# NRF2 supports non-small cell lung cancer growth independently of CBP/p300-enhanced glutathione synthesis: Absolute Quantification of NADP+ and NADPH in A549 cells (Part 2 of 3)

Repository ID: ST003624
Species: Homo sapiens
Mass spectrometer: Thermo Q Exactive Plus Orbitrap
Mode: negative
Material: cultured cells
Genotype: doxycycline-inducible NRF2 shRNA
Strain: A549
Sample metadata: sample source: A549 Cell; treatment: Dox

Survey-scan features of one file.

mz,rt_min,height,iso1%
174.993,11.01,2.4e6,-
172.958,11.04,1.2e7,0
172.088,11.05,2.6e6,-
174.993,11.07,2.2e6,-
61.018,11.09,2.1e6,-
60.017,11.09,2.1e6,-
61.018,11.10,2.1e6,-
141.017,11.13,3.4e7,-
61.018,11.15,2.3e6,-
154.948,11.16,1.7e7,-
60.017,11.16,2.2e6,-
172.088,11.17,5.2e6,12
61.018,11.17,2.4e6,-
127.002,11.17,2.1e6,-
175.043,11.18,2.2e6,-
61.018,11.21,2.4e6,-
141.017,11.22,4.0e7,-
172.088,11.22,8.3e6,-
60.017,11.22,2.3e6,4
61.018,11.24,2.5e6,-
141.017,11.24,4.1e7,5
127.002,11.24,2.1e6,-
174.993,11.26,2.0e6,-
60.017,11.28,2.4e6,-
141.017,11.29,4.4e7,-
61.018,11.29,2.5e6,-
127.002,11.29,2.2e6,-
175.043,11.30,2.6e6,-
60.017,11.30,2.5e6,3
154.948,11.31,1.9e7,-
61.018,11.33,2.5e6,-
154.948,11.35,1.9e7,-
141.017,11.37,4.4e7,-
175.043,11.37,2.7e6,-
61.018,11.37,2.6e6,-
60.017,11.37,2.5e6,-
60.017,11.39,2.4e6,-
61.018,11.43,2.5e6,-
60.017,11.43,2.5e6,-
127.002,11.43,2.2e6,-
141.017,11.44,4.9e7,-
60.017,11.44,2.5e6,-
156.057,11.44,2.0e6,-
154.948,11.45,1.8e7,0
175.043,11.45,2.8e6,-
61.018,11.45,2.6e6,-
172.088,11.46,1.9e7,-
61.018,11.47,2.6e6,-
141.017,11.49,4.9e7,-
